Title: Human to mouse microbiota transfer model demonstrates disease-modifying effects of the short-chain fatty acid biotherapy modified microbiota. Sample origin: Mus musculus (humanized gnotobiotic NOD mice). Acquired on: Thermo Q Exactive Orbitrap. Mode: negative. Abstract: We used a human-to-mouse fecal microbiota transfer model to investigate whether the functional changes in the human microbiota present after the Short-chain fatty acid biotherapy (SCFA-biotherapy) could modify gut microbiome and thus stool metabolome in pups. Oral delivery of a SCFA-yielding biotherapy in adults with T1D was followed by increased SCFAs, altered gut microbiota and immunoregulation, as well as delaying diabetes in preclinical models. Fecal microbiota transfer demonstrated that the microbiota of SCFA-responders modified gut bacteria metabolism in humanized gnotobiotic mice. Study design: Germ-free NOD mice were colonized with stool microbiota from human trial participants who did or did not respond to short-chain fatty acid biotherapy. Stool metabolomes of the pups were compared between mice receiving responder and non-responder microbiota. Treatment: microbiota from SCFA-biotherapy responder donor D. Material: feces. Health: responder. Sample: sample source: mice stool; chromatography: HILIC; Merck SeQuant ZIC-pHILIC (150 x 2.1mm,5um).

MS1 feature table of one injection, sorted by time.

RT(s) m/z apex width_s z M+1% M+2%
346 207.0668 2.6e5 26 - - -
346 338.0896 2.4e5 9 - - -
346 314.1246 2.3e5 19 - - -
346 172.0979 2.2e5 16 - - -
346 143.0713 2.2e5 29 - - -
346 150.0559 2.1e5 39 - - -
347 255.0663 4.4e5 59 - - -
347 343.1024 2.9e5 53 - - -
347 258.0984 2.6e5 41 - - -
347 613.3879 2.5e5 29 - - -
347 297.1457 2.0e5 12 - - -
348 263.0706 2.9e5 21 - - -
348 365.0861 2.4e5 17 - - -
349 307.0709 7.6e5 18 - - -
349 265.0919 5.8e5 32 - - -
349 153.0557 3.1e5 32 - - -
349 202.0180 2.6e5 20 - - -
350 165.0556 1.8e6 58 - - -
350 270.0701 1.4e6 86 - - -
350 158.0821 8.8e5 61 - - -
350 301.0564 6.2e5 57 - - -
351 170.0822 3.9e5 60 - - -
351 231.0510 3.3e5 36 - - -
351 349.1401 3.0e5 11 - - -
351 193.0172 3.0e5 45 - - -
351 298.0929 2.2e5 37 - - -
351 215.0483 1.7e6 57 - - -
351 270.0489 1.3e6 56 - - -
351 247.1190 8.5e5 47 - - -
351 259.0826 5.4e5 68 - - -
351 189.0768 4.8e5 20 - - -
352 253.0506 9.6e5 57 - - -
352 231.1348 2.9e5 68 - - -
352 141.0557 2.4e5 27 - - -
352 326.1244 2.0e5 26 - - -
353 247.0824 2.7e5 31 - - -
353 467.3368 2.2e5 20 - - -
353 338.1240 2.1e5 26 - - -
354 597.1452 3.6e5 50 - - -
356 312.1084 3.0e5 56 - - -
356 281.1267 2.8e5 29 - - -
357 106.0410 3.3e5 3 - - -
358 267.0299 1.5e6 58 - - -
359 243.1241 1.1e6 60 - - -
359 144.0454 4.3e5 53 - - -
359 123.0451 3.2e5 54 - - -
362 194.0489 6.2e5 58 - - -
362 121.0582 3.1e5 53 - - -
369 100.9855 2.3e6 137 - - -
372 382.1616 2.0e5 45 - - -
375 188.0927 2.5e5 58 - - -
377 106.0409 2.2e5 10 - - -
382 144.9753 1.0e6 132 - - -
383 290.6375 5.2e5 40 - - -
388 94.9805 1.5e6 19 - - -
393 290.1361 1.3e6 43 - - -
395 282.1382 2.2e6 32 2 34 -
395 106.0409 7.9e5 4 - - -
396 188.9392 4.6e5 79 - - -
396 166.9573 3.3e5 108 - - -
398 184.9678 3.7e5 103 - - -
398 228.9317 2.3e5 71 - - -
401 289.1116 4.6e5 13 - - -
406 256.0648 2.9e5 10 - - -
406 305.1246 2.2e5 18 - - -
407 131.0712 8.5e5 12 - - -
411 594.2403 2.3e5 41 - - -
411 242.1034 2.0e5 12 - - -
413 94.9805 1.5e6 24 - - -
413 122.9675 4.9e5 93 - - -
413 245.5646 2.9e5 25 - - -
413 353.0488 2.4e5 30 - - -
424 94.9805 1.4e6 6 - - -
426 108.9961 4.7e5 72 - - -
429 135.9708 6.7e5 23 - - -
431 324.1319 5.5e5 28 - - -
434 591.3172 2.3e5 31 - - -
434 516.2853 2.2e5 35 - - -
435 94.9805 1.6e6 11 - - -
435 292.1456 2.8e5 10 - - -
435 283.1895 2.5e5 6 - - -
438 313.1078 3.6e5 30 - - -
439 157.1232 4.4e5 55 - - -
439 191.0018 3.8e5 43 - - -
440 199.1702 4.2e5 39 - - -
440 283.1199 3.4e5 20 - - -
440 309.1701 2.2e5 12 - - -
440 283.1978 2.5e5 10 - - -
440 203.1288 2.4e5 14 - - -
441 283.1135 4.0e5 24 - - -
442 143.1076 7.3e5 36 - - -
444 239.1399 3.7e5 26 - - -
445 228.2049 2.9e5 29 - - -
445 202.0723 2.5e5 27 - - -
446 145.0513 1.3e6 4 - - -
446 163.0623 7.7e5 6 - - -
446 157.0510 6.8e5 9 - - -
446 147.0670 6.0e5 5 - - -
446 123.0563 5.7e5 6 - - -
446 189.0770 3.3e5 12 - - -
